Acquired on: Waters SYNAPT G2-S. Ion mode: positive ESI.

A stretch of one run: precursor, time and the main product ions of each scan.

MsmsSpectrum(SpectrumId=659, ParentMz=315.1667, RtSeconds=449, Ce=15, peaks={171.047: 999, 159.071: 818, 175.113: 755, 183.992: 733, 234.143: 710, 185.102: 621, 178.077: 511, 105.031: 510, 232.810: 466, 121.100: 422, 227.178: 377, 133.981: 333, 159.886: 333, 171.102: 333, 191.069: 333, 199.148: 333})

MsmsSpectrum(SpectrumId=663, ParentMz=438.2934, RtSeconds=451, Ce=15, peaks={438.292: 999, 397.265: 340, 310.171: 222, 398.265: 219, 433.724: 147, 246.248: 140, 161.795: 133, 145.100: 111, 299.120: 111, 397.313: 111, 262.116: 108, 360.404: 108, 159.077: 104, 173.095: 97, 357.213: 93, 154.017: 86, 203.165: 82, 311.085: 82, 424.804: 82, 338.830: 75, 241.091: 72, 186.127: 72, 291.752: 72, 143.088: 70, 148.964: 68, 318.293: 68, 422.253: 68, 184.887: 65, 263.143: 65, 315.986: 61, 361.747: 61, 379.136: 61, 399.204: 61, 321.102: 61, 133.100: 57, 186.913: 57})

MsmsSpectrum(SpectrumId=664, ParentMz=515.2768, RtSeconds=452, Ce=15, peaks={341.208: 999, 319.685: 571, 339.247: 474, 199.075: 463, 335.259: 366, 375.813: 366, 398.278: 366, 414.217: 366, 478.244: 355, 332.257: 345, 253.009: 312, 377.145: 312, 220.853: 301, 265.176: 301, 319.194: 301, 342.197: 301, 357.118: 301, 398.227: 301, 146.909: 291, 191.966: 291, 184.889: 280, 341.249: 280, 346.788: 280, 391.175: 280, 397.259: 280, 242.844: 259, 322.171: 248, 351.953: 248, 142.937: 237, 142.831: 226, 382.161: 226, 281.204: 215, 341.976: 215, 382.820: 215, 234.090: 205, 104.989: 201})

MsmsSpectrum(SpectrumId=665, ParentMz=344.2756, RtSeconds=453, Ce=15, peaks={199.146: 999, 219.880: 797, 173.094: 729, 137.054: 378, 183.118: 378, 327.126: 364, 123.095: 269, 154.077: 257, 245.069: 257, 242.058: 256, 239.120: 243, 144.994: 230, 218.069: 230, 132.973: 224, 241.234: 216, 143.086: 203, 188.012: 203})

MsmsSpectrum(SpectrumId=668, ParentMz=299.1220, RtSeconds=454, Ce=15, peaks={161.095: 999, 284.131: 960, 175.110: 884, 270.980: 864, 145.100: 788, 201.128: 634, 225.045: 634, 119.073: 596, 151.055: 596, 156.094: 596, 148.988: 577, 270.837: 557, 256.056: 538, 151.073: 519, 163.962: 500, 214.991: 480, 186.100: 461, 129.070: 442, 146.069: 384, 165.109: 382, 105.070: 365, 119.953: 365, 184.081: 365, 238.097: 365, 261.149: 365, 175.076: 344, 160.083: 327, 195.131: 327, 126.162: 323, 171.855: 319, 109.063: 307, 157.101: 307, 175.861: 307, 245.119: 307, 121.890: 288, 189.991: 288})

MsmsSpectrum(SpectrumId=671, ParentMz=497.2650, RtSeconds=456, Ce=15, peaks={410.713: 999, 321.238: 812, 322.238: 659, 497.264: 407, 193.773: 361, 279.175: 326, 480.341: 250, 392.775: 236, 402.727: 236, 386.863: 208, 441.184: 208, 358.801: 201, 383.149: 201, 378.857: 187, 261.075: 166, 435.211: 166, 105.070: 160, 140.066: 160, 246.224: 160, 299.228: 160, 403.207: 160, 341.065: 153, 145.100: 139, 429.730: 139, 133.097: 132, 124.988: 125, 319.230: 125, 322.209: 125, 420.123: 125, 439.098: 125, 245.077: 111, 304.151: 111, 173.010: 104, 251.005: 104, 393.740: 104, 315.136: 97})

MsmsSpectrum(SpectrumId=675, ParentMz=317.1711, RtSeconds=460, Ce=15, peaks={123.078: 999, 163.005: 937, 299.178: 853, 131.085: 812, 205.091: 687, 179.853: 666, 203.080: 666, 232.048: 645, 155.083: 621, 194.100: 621, 174.056: 541, 121.102: 500, 239.264: 479, 262.183: 479, 124.085: 458, 133.906: 416, 215.091: 416, 202.078: 416, 148.990: 395, 198.106: 375, 259.122: 353, 135.009: 333, 160.073: 333, 262.943: 333, 158.081: 312, 190.010: 312, 220.240: 312})

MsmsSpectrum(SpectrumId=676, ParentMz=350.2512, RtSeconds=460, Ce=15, peaks={294.050: 999, 143.113: 957, 182.985: 957, 115.095: 943, 190.002: 935, 239.004: 872, 323.108: 872, 171.122: 829, 218.054: 786, 288.120: 786, 179.156: 723, 316.393: 659, 340.397: 531, 159.058: 489, 293.039: 489, 221.136: 488, 108.917: 468, 116.058: 446, 239.048: 446, 196.053: 383, 208.848: 383, 293.097: 383, 159.117: 361, 253.110: 361, 200.841: 356, 235.046: 340, 121.099: 319, 137.047: 319, 158.071: 319, 171.113: 319, 338.859: 319, 153.053: 298, 345.028: 298, 115.090: 183})

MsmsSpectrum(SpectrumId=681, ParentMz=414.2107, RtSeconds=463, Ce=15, peaks={414.213: 999, 261.826: 323, 274.145: 61, 260.861: 57, 145.098: 39, 175.042: 39, 247.170: 32, 348.234: 31, 376.819: 28, 347.267: 23, 410.667: 23, 218.997: 20, 203.067: 20, 232.094: 20, 299.141: 20, 357.201: 20, 230.042: 17, 245.271: 17, 253.269: 17, 297.243: 17, 399.254: 17, 169.999: 16, 393.464: 16, 215.142: 15, 253.196: 15, 341.915: 15, 400.325: 14, 196.032: 13, 232.048: 13, 246.934: 13, 399.320: 13, 235.139: 12, 263.813: 12, 119.975: 11, 225.023: 11, 261.849: 11})

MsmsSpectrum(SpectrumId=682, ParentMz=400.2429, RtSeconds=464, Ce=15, peaks={400.242: 999, 117.070: 196, 259.063: 178, 298.793: 164, 217.096: 164, 383.200: 162, 361.182: 128, 314.171: 107, 192.101: 103, 235.048: 100, 176.064: 86, 211.890: 78, 383.211: 71, 155.083: 68, 356.214: 68, 197.111: 64, 261.122: 61, 171.045: 60, 313.172: 57, 314.801: 57, 357.238: 57, 153.976: 54, 242.104: 54, 298.848: 54, 363.220: 54})

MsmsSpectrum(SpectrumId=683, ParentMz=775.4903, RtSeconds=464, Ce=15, peaks={566.056: 999, 398.241: 722, 650.999: 676, 537.180: 645, 708.378: 569, 333.130: 522, 399.233: 451, 600.222: 446, 710.333: 446, 767.256: 446, 771.584: 446, 540.262: 430, 433.183: 415, 400.237: 384, 435.127: 384, 391.179: 338, 494.962: 338, 630.134: 338, 461.006: 307, 464.821: 307, 512.684: 307, 582.473: 307, 716.955: 307, 767.292: 307, 314.948: 292, 621.831: 292, 656.667: 292, 199.101: 277, 519.401: 277, 710.695: 277, 488.739: 261, 494.713: 261, 549.963: 261, 641.163: 261, 399.241: 249, 235.166: 246})

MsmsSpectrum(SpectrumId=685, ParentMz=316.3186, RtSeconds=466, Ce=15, peaks={316.318: 999, 124.082: 294, 172.811: 192, 299.831: 192, 179.083: 182, 247.935: 165, 214.985: 162, 235.937: 149, 105.984: 146, 217.869: 132, 220.149: 129, 249.113: 129, 100.011: 122, 131.085: 116, 253.886: 112, 187.005: 106, 305.932: 106, 257.959: 103, 177.834: 99, 225.075: 99, 192.958: 96, 252.923: 96, 150.065: 93, 166.846: 93, 168.068: 93, 241.239: 93, 257.040: 93, 106.071: 89, 143.085: 89, 218.032: 89, 159.114: 86, 259.275: 86, 270.272: 86, 110.015: 79, 269.231: 79, 310.232: 79})

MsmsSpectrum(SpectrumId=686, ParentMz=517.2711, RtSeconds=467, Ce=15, peaks={402.807: 999, 449.982: 852, 217.985: 720, 517.265: 570, 343.221: 508, 343.890: 491, 367.149: 491, 287.853: 475, 437.110: 459, 503.320: 459, 437.163: 426, 433.177: 393, 477.088: 360, 302.807: 344, 471.228: 344, 346.808: 278, 246.864: 262, 334.783: 262, 340.258: 262, 181.012: 246, 223.166: 246, 283.870: 246, 415.043: 246})

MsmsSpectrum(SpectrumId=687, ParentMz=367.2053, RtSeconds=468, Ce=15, peaks={150.997: 999, 109.102: 563, 214.245: 545, 327.194: 545, 334.091: 472, 283.145: 454, 285.874: 436, 171.011: 400, 223.100: 400, 228.272: 381, 193.047: 345, 275.052: 254, 348.034: 254})

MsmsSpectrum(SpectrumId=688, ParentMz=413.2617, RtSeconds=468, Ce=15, peaks={373.108: 999, 210.141: 714, 180.044: 474, 371.163: 428, 329.117: 412, 149.095: 364, 352.015: 349, 247.180: 333, 275.060: 333, 300.875: 333, 111.044: 311, 282.867: 285, 264.905: 270, 310.122: 254, 321.941: 254, 227.930: 238, 341.278: 238, 317.344: 222, 334.054: 222})

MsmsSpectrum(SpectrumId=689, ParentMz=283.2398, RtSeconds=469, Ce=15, peaks={134.097: 999, 122.975: 976, 243.209: 883, 213.887: 790, 104.063: 697, 148.107: 697, 133.084: 674, 208.084: 488, 254.150: 465, 163.124: 441, 119.086: 395, 196.085: 395, 204.889: 395, 268.297: 395, 140.959: 372, 161.917: 372, 195.974: 349, 198.062: 349, 271.040: 349, 109.101: 325})

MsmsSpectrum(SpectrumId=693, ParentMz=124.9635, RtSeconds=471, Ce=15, peaks={114.952: 999})

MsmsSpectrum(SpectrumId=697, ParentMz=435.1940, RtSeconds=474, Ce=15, peaks={229.137: 999, 349.220: 869, 203.105: 796, 104.988: 709, 389.812: 652, 375.028: 622, 362.653: 594, 428.931: 594, 290.062: 577, 222.284: 565, 432.437: 565, 204.892: 550, 412.023: 550, 240.971: 536, 104.139: 521, 204.943: 521, 220.947: 521, 285.813: 507, 306.690: 507, 309.680: 507, 388.453: 507, 160.935: 491, 355.126: 463, 112.083: 449, 170.057: 449, 204.825: 449, 407.758: 449, 118.072: 434, 279.831: 434, 317.343: 434, 200.859: 420, 383.119: 420, 310.963: 405, 371.226: 405, 423.327: 405, 178.911: 405})

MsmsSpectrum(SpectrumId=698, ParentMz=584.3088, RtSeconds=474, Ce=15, peaks={584.311: 999, 198.238: 369, 562.311: 241, 507.480: 237, 386.430: 185, 385.218: 160, 444.936: 160, 432.818: 148, 514.953: 148, 370.834: 132, 437.774: 128, 441.291: 128, 567.448: 124, 411.834: 120, 472.762: 112, 456.152: 108, 574.785: 108, 391.084: 104, 502.759: 104, 558.658: 100, 393.311: 96, 397.797: 96, 429.168: 96, 243.201: 92, 331.807: 92, 424.764: 92, 140.917: 88, 477.975: 88, 339.773: 84, 507.276: 84, 193.932: 84, 250.111: 80, 440.083: 80, 114.959: 76, 186.007: 76, 363.146: 76})

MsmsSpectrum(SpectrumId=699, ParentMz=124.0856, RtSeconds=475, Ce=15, peaks={100.751: 999})

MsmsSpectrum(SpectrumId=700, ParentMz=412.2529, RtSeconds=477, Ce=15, peaks={412.248: 999, 370.061: 649, 213.159: 487, 250.862: 412, 275.032: 400, 341.868: 400, 189.128: 387, 187.004: 312, 293.135: 275, 215.140: 250, 386.120: 250, 240.240: 225, 235.129: 200, 268.090: 200, 279.791: 200, 372.162: 200, 185.185: 198, 189.160: 187, 225.194: 187, 334.022: 187, 124.844: 175, 254.197: 175})

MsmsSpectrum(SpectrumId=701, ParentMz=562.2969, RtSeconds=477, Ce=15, peaks={202.931: 999, 390.892: 939, 294.840: 878, 325.244: 878, 559.797: 848, 455.278: 787, 389.222: 697, 397.281: 697, 465.269: 697, 362.848: 666, 352.158: 605, 471.255: 605, 505.196: 575, 282.206: 545, 131.087: 538, 344.918: 484, 434.915: 484, 498.263: 484, 505.238: 484, 374.024: 454, 483.157: 454, 545.232: 454})

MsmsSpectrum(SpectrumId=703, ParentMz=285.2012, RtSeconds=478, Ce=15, peaks={285.200: 999, 227.168: 397, 180.825: 370, 261.788: 356, 219.184: 342, 271.800: 322, 201.134: 260, 267.903: 260, 238.857: 246, 163.077: 219, 202.218: 219, 273.747: 219, 218.182: 205, 229.012: 198, 222.983: 192, 194.811: 185, 113.989: 178, 128.831: 178, 232.783: 178, 255.776: 171, 206.169: 164, 102.936: 157, 193.041: 157, 242.204: 157, 129.059: 150, 235.215: 150, 246.235: 150, 252.258: 150, 282.763: 150, 102.057: 144, 117.154: 144, 230.813: 144, 217.881: 137, 267.844: 137, 191.230: 135, 240.229: 123})

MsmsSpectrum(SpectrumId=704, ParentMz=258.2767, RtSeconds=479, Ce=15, peaks={212.055: 999, 109.010: 653, 133.169: 653, 251.919: 653, 126.873: 634, 168.014: 519, 119.086: 477, 197.040: 461, 148.905: 384, 215.178: 365, 188.104: 346, 246.169: 325, 220.141: 307})

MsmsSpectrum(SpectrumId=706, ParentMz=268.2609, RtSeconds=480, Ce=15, peaks={136.063: 999, 177.127: 904, 187.112: 785, 131.085: 714, 130.070: 690, 165.091: 476, 268.260: 474, 131.072: 452, 156.067: 357, 164.058: 357})

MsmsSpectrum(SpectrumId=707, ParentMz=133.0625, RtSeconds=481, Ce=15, peaks={128.956: 999, 118.372: 945})

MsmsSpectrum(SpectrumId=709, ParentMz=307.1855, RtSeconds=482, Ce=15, peaks={283.353: 999, 204.836: 714, 215.258: 666, 303.221: 654, 154.988: 547, 128.840: 511, 155.203: 511, 172.060: 500, 287.866: 500, 188.184: 452, 212.114: 440, 226.755: 428, 122.086: 404, 125.913: 404, 141.075: 404, 145.915: 367, 128.060: 345, 201.818: 345, 177.921: 333, 228.229: 333, 276.993: 321, 295.356: 321, 230.937: 320, 128.909: 309, 148.066: 309, 145.891: 306, 143.886: 285, 234.811: 262, 269.196: 250, 223.155: 238, 261.178: 238, 153.046: 226, 208.863: 226, 199.851: 214, 245.895: 214, 295.311: 214})

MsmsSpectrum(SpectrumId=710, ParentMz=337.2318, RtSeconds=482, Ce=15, peaks={337.230: 999, 326.291: 108, 289.141: 57, 245.751: 55, 319.756: 49, 325.933: 49, 277.030: 47, 252.870: 42, 331.708: 40, 247.891: 38, 129.051: 34, 278.849: 32, 250.135: 30, 325.269: 26})

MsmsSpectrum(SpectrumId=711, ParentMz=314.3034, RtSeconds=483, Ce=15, peaks={147.113: 999, 173.876: 911, 115.052: 881, 143.960: 823, 275.201: 705, 150.053: 646, 160.109: 584, 153.068: 558, 172.084: 492, 100.074: 441, 230.179: 411})

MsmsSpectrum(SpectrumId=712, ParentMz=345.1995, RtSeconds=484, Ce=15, peaks={285.142: 999, 300.203: 892, 140.071: 678, 265.052: 660, 215.103: 606, 311.178: 464, 264.083: 446, 243.171: 428, 156.078: 375, 207.069: 375, 297.178: 375, 269.164: 357, 313.204: 357, 224.908: 339, 245.118: 339, 243.140: 301, 143.081: 285, 150.932: 285, 133.999: 268, 138.993: 268, 178.870: 268, 266.843: 250})
